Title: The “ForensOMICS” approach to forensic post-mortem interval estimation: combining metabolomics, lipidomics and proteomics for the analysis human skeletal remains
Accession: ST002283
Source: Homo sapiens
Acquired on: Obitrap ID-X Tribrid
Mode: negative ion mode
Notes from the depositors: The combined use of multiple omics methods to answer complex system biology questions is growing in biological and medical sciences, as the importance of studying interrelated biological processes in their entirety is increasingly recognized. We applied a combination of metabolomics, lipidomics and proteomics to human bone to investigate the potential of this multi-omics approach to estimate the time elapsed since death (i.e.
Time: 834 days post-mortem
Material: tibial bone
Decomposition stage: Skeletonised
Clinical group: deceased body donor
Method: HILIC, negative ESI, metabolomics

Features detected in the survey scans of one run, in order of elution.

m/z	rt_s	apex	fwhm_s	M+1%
672.147	181	5.0e4	5	56
578.484	181	4.4e4	18	-
821.471	181	3.3e4	13	-
730.327	181	6.6e4	18	-
933.558	181	6.1e4	8	54
1179.670	181	3.9e4	7	-
1123.807	181	3.2e4	6	83
467.335	181	2.9e4	6	-
1065.693	182	5.1e4	6	73
903.599	182	3.4e4	12	-
489.310	182	3.0e4	8	-
465.356	182	4.4e4	6	40
501.310	183	6.9e4	6	39
645.298	183	5.1e4	6	45
385.330	183	2.9e4	15	-
825.582	184	1.2e5	11	56
852.602	184	5.0e4	12	65
681.387	184	4.3e4	5	-
419.351	184	9.8e4	6	31
949.588	184	7.8e4	10	66
557.381	184	6.1e4	5	35
794.570	184	5.1e4	5	-
731.329	184	4.4e4	14	-
783.537	184	4.1e4	7	38
1019.582	184	3.0e4	19	-
521.405	184	2.9e4	6	-
567.410	185	1.1e5	5	39
510.389	185	5.0e4	6	29
993.567	185	3.8e4	7	-
997.575	185	3.8e4	4	77
483.300	185	6.1e4	5	39
624.366	185	3.3e4	5	61
929.573	185	2.8e4	4	-
464.312	186	3.7e4	5	-
556.878	186	3.4e4	17	-
527.379	186	3.4e4	5	-
559.345	186	9.7e4	22	41
517.298	186	4.3e4	20	-
994.577	186	3.4e4	10	-
601.466	187	1.2e5	7	41
823.569	187	1.1e5	9	-
947.574	187	9.3e4	8	61
805.173	187	6.7e4	4	69
655.419	187	5.9e4	5	37
781.439	187	5.6e4	5	48
881.170	187	4.3e4	4	57
684.338	187	3.6e4	21	-
527.325	187	3.0e4	8	-
667.463	188	1.0e5	6	47
657.432	188	6.4e4	5	41
850.588	188	5.3e4	8	50
624.866	188	3.0e4	21	-
684.452	188	2.8e4	6	-
507.440	188	7.6e4	8	38
977.595	188	4.3e4	5	69
901.584	188	3.1e4	12	75
1091.571	188	3.1e4	3	58
452.372	188	2.8e4	3	-
995.148	188	2.8e4	4	59
662.473	189	3.9e4	11	47
459.346	189	3.4e4	9	49
674.450	189	4.8e4	5	-
516.836	189	2.8e4	19	-
493.334	190	6.5e4	6	48
749.465	191	1.0e5	5	51
549.450	191	8.8e4	6	36
824.572	191	6.9e4	10	-
720.489	191	4.6e4	6	58
535.383	191	2.7e4	23	-
575.466	191	1.6e5	10	42
530.256	191	1.5e5	5	32
369.169	191	1.3e5	5	28
807.582	191	1.0e5	7	51
354.242	191	7.5e4	5	32
797.553	191	6.3e4	6	54
484.266	191	5.5e4	5	42
635.472	191	4.2e4	3	-
451.341	191	3.6e4	7	42
576.861	191	3.6e4	21	-
521.292	192	4.4e4	6	33
406.250	192	3.7e4	5	-
962.578	192	4.7e4	6	51
536.311	193	1.5e5	6	35
381.335	193	1.3e5	18	-
633.297	193	9.2e4	5	45
650.865	193	4.6e4	21	-
921.558	193	4.1e4	9	-
1127.639	193	1.6e5	6	70
1121.559	193	5.5e4	6	54
1075.569	193	5.2e4	6	71
509.292	193	5.2e4	6	25
399.263	193	4.5e4	6	-
587.307	193	3.0e4	5	-
961.575	194	8.0e4	6	-
699.466	195	9.9e4	9	35
746.504	195	4.6e4	5	-
531.370	195	3.5e4	23	-
1153.655	195	3.2e4	5	66
774.375	195	2.8e4	25	-
724.484	195	8.6e4	6	-
574.326	195	5.8e4	7	-
556.271	195	4.6e4	6	49
635.302	195	2.9e4	6	-
821.470	196	1.4e5	6	62
775.481	196	9.1e4	5	35
459.284	196	7.5e4	6	33
739.520	196	6.5e4	6	41
487.330	196	4.6e4	5	-
368.258	196	3.6e4	6	-
521.325	196	3.2e4	6	-
513.346	196	1.3e5	8	42
669.397	196	8.3e4	6	44
412.121	196	5.9e4	20	-
382.339	196	5.2e4	14	-
726.384	196	5.2e4	24	-
737.384	196	4.7e4	5	36
621.458	196	4.1e4	9	-
807.476	196	3.6e4	6	-
987.590	196	3.5e4	7	-
1012.665	196	3.2e4	12	-
445.258	197	8.8e4	20	-
805.371	197	2.7e4	6	-
1183.918	197	1.4e5	4	95
536.423	197	7.8e4	6	24
500.334	197	7.1e4	10	-
562.326	197	3.9e4	10	48
650.489	197	3.8e4	7	-
507.350	197	3.0e4	5	-
677.431	198	1.6e5	7	48
530.301	198	5.2e4	7	-
618.399	198	3.8e4	6	-
644.848	198	2.8e4	20	-
547.299	199	5.5e4	5	-
504.863	200	2.8e4	24	-
649.487	200	1.0e5	7	-
789.498	200	6.6e4	9	60
933.758	200	6.1e4	5	69
479.409	200	4.2e4	5	-
520.384	200	3.2e4	6	-
765.536	200	3.0e4	5	-
683.311	200	2.9e4	24	-
531.321	201	1.6e5	6	41
546.295	201	1.3e5	6	-
1050.589	201	1.1e5	6	-
397.292	201	7.9e4	10	-
807.582	201	7.6e4	6	-
688.389	201	5.9e4	11	52
773.485	201	4.8e4	9	-
743.506	201	4.7e4	5	-
732.437	201	3.8e4	9	-
849.198	201	3.5e4	4	78
753.536	201	1.5e5	5	39
1023.569	201	1.2e5	7	-
620.454	201	1.1e5	10	-
675.387	201	9.4e4	13	58
517.472	201	7.1e4	6	40
683.420	201	6.8e4	11	-
685.169	201	5.1e4	7	-
551.466	201	4.5e4	6	-
686.428	201	4.3e4	10	-
494.150	201	4.0e4	12	47
730.573	201	3.0e4	3	-
625.259	201	2.9e4	8	-
586.324	201	2.8e4	10	-
409.367	202	1.6e5	5	29
380.294	202	1.1e5	6	-
641.374	202	1.1e5	10	56
511.174	202	1.1e5	10	-
439.282	202	9.7e4	6	-
592.295	202	7.9e4	5	-
633.340	202	7.6e4	9	40
691.534	202	7.4e4	7	65
538.326	202	6.2e4	5	-
422.111	202	5.1e4	7	-
517.402	202	5.0e4	4	-
519.276	202	4.1e4	6	-
413.265	202	3.8e4	5	-
539.329	202	3.5e4	3	-
572.341	202	3.4e4	6	-
740.602	202	3.2e4	4	-
687.576	202	3.2e4	5	-
777.536	202	3.0e4	6	-
569.334	203	1.4e5	9	44
675.502	203	1.3e5	6	39
730.436	203	1.3e5	11	-
544.420	203	9.0e4	4	43
648.368	203	8.5e4	11	47
571.393	203	8.5e4	7	38
772.483	203	7.9e4	9	-
839.571	203	7.7e4	5	48
402.162	203	6.7e4	5	-
411.268	203	6.2e4	6	-
825.557	203	6.0e4	6	49
639.381	203	5.6e4	6	43
438.287	203	5.5e4	7	-
549.195	203	4.9e4	6	-
381.297	203	4.8e4	5	-
396.257	203	4.7e4	6	-
805.620	203	4.7e4	9	76
650.456	203	4.5e4	4	-
753.156	203	4.5e4	6	-
583.212	203	4.3e4	9	-
557.455	203	4.2e4	18	-
561.302	203	4.2e4	7	-
644.381	203	3.6e4	11	-
651.458	203	3.5e4	4	-
515.349	203	3.3e4	6	-
377.243	203	3.3e4	14	-
559.305	203	3.3e4	7	-
775.356	203	3.3e4	6	-
556.315	203	3.2e4	4	-
501.145	203	3.1e4	9	-
774.485	203	2.9e4	4	-
923.434	203	2.9e4	6	-
815.523	203	2.8e4	8	-
623.472	203	2.8e4	4	-
411.382	203	1.2e5	7	37
381.193	203	1.1e5	5	23
384.289	203	8.5e4	12	27
835.611	203	8.0e4	6	42
494.359	203	7.7e4	11	-
479.372	203	7.0e4	6	36
557.336	203	7.0e4	7	42
431.191	203	6.7e4	6	-
650.534	203	5.8e4	5	55
729.622	203	5.8e4	6	72
617.181	203	5.6e4	7	-
451.175	203	5.5e4	5	38
543.487	203	5.0e4	14	-
397.087	203	4.8e4	6	-
572.310	203	4.5e4	4	-
441.278	203	4.0e4	6	-
733.509	203	3.8e4	7	-
534.282	203	3.7e4	8	-
660.521	203	3.6e4	2	-
404.290	203	3.5e4	8	-
636.529	203	3.4e4	6	-
519.389	203	3.3e4	10	-
793.566	203	3.2e4	6	-
409.289	203	3.0e4	9	-
413.220	203	2.8e4	6	-
993.656	204	8.8e4	10	81
961.575	204	7.1e4	5	60
439.352	204	5.7e4	11	38
600.373	204	5.5e4	11	-
545.336	204	5.4e4	6	47
469.127	204	4.9e4	7	-
527.287	204	4.8e4	11	-
606.321	204	4.7e4	7	-
684.423	204	4.0e4	8	-
602.443	204	3.6e4	6	-
593.297	204	3.6e4	5	-
440.283	204	3.4e4	6	-
547.314	204	3.4e4	4	-
510.350	204	2.7e4	12	-
1141.655	204	1.4e5	7	71
435.382	204	1.3e5	5	29
1051.594	204	8.1e4	6	-
983.627	204	7.7e4	9	57
547.352	204	6.0e4	5	-
560.310	204	5.8e4	6	-
707.368	204	4.3e4	5	-
1011.580	204	3.7e4	6	71
1036.605	204	3.3e4	13	-
518.391	204	3.1e4	6	-
1076.572	204	2.8e4	6	-
760.520	205	4.9e4	6	-
664.506	205	4.9e4	6	-
601.375	205	4.8e4	7	-
947.774	206	1.4e5	4	62
369.157	206	1.2e5	17	32
362.281	206	1.2e5	5	26
731.438	206	7.8e4	10	-
536.197	206	6.3e4	11	46
369.298	206	4.4e4	6	-
389.300	206	3.8e4	5	-
415.232	206	3.2e4	5	-
521.455	206	3.1e4	10	-
1121.559	206	3.1e4	5	-
532.316	206	3.0e4	5	-
509.383	206	4.2e4	6	-
574.388	206	3.2e4	6	-
368.294	207	9.1e4	6	-
427.352	207	4.1e4	5	-
452.311	207	2.9e4	11	-
1026.681	207	1.4e5	5	51
469.320	207	1.3e5	7	41
663.503	207	1.3e5	5	-
748.521	207	1.1e5	6	43
517.388	207	8.7e4	7	-
382.273	207	8.6e4	9	-
681.479	207	5.9e4	5	34
366.278	207	5.7e4	6	32
383.277	207	4.0e4	7	-
821.492	208	3.3e4	3	-
772.374	208	8.2e4	16	-
352.263	208	2.8e4	10	-
445.320	209	7.3e4	6	42
387.095	209	4.5e4	6	-
1140.658	209	3.2e4	5	-
515.326	210	4.8e4	6	-
403.262	210	5.2e4	6	37
973.790	210	3.3e4	6	80
746.165	211	1.1e5	5	69
719.146	211	1.1e5	5	60
480.440	211	1.1e5	7	-
733.173	211	6.4e4	6	36
354.242	212	5.1e4	5	26
755.529	212	4.7e4	5	40
658.431	212	4.5e4	6	-
847.507	212	3.6e4	6	-
660.457	212	3.6e4	6	60
533.336	212	4.8e4	6	-
1011.569	212	3.5e4	5	75
829.538	212	3.4e4	9	63
774.536	213	1.6e5	6	50
689.518	213	7.3e4	7	66
487.331	213	5.6e4	7	-
779.551	213	4.4e4	9	59
1078.654	213	4.4e4	6	48
665.496	213	3.6e4	5	-
553.329	213	2.8e4	9	-
497.315	214	8.9e4	6	32
1023.601	214	5.3e4	3	46
604.459	214	5.1e4	9	44
1038.598	214	4.1e4	14	-
444.222	214	5.1e4	6	-
763.461	214	3.5e4	3	-
499.277	214	2.8e4	6	-
381.227	215	1.6e5	5	24
495.219	215	1.1e5	4	19
383.144	215	2.8e4	32	-
821.597	215	9.0e4	7	54
603.424	215	5.6e4	6	47
466.243	215	5.5e4	5	36
555.460	215	4.2e4	7	45
1037.597	215	3.6e4	16	-
1047.614	216	1.1e5	8	75
409.135	216	1.1e5	8	21
577.481	216	9.9e4	11	39
811.569	216	5.4e4	7	42
445.220	216	2.9e4	30	-
702.457	216	6.4e4	5	-
935.574	216	3.2e4	7	77
596.487	216	3.0e4	8	61
770.445	217	3.5e4	6	-
375.147	217	3.4e4	9	-
491.248	217	3.2e4	34	-
483.336	218	5.7e4	5	-
510.352	218	2.8e4	7	-
913.579	219	1.4e5	6	57
681.478	219	1.0e5	6	44
671.449	219	7.4e4	4	44
700.484	219	6.8e4	6	-
575.466	219	6.5e4	6	47
701.479	219	6.3e4	5	-
795.455	219	5.4e4	5	46
747.525	219	4.4e4	20	-
483.440	219	4.0e4	7	-
698.468	219	3.9e4	3	-
774.374	219	3.6e4	17	-
1013.588	220	3.2e4	5	-
915.593	221	8.5e4	8	53
439.091	221	6.8e4	7	20
616.459	221	6.3e4	9	47
951.572	221	1.2e5	6	56
644.462	221	1.1e5	8	52
978.590	221	8.8e4	6	60
591.427	221	7.7e4	9	31
1085.603	221	3.5e4	7	62
513.346	222	8.9e4	6	-
1011.582	222	4.8e4	11	64
879.191	222	3.1e4	6	-
366.278	222	3.0e4	4	-
356.305	223	3.2e4	6	-
1068.606	223	2.8e4	12	-
751.513	224	4.3e4	19	-
529.341	224	4.0e4	6	-
413.362	224	3.8e4	14	-
553.481	224	3.5e4	6	-
390.255	225	6.4e4	5	-
572.850	225	3.0e4	26	-
417.274	225	1.6e5	5	28
835.613	225	1.3e5	6	62
825.584	225	7.2e4	6	64
468.271	225	5.2e4	5	-
1067.603	225	2.9e4	10	-
602.443	226	1.1e5	6	40
949.589	226	6.4e4	6	73
514.261	226	5.0e4	5	-
879.519	226	3.7e4	8	56
531.487	226	3.4e4	9	-
903.599	226	3.3e4	5	-
1149.611	226	7.4e4	5	76
425.398	226	4.3e4	6	-
852.602	226	3.4e4	7	47
515.271	227	8.0e4	5	35
651.481	227	4.1e4	5	39
469.320	228	7.7e4	6	50
1061.647	228	5.2e4	10	-
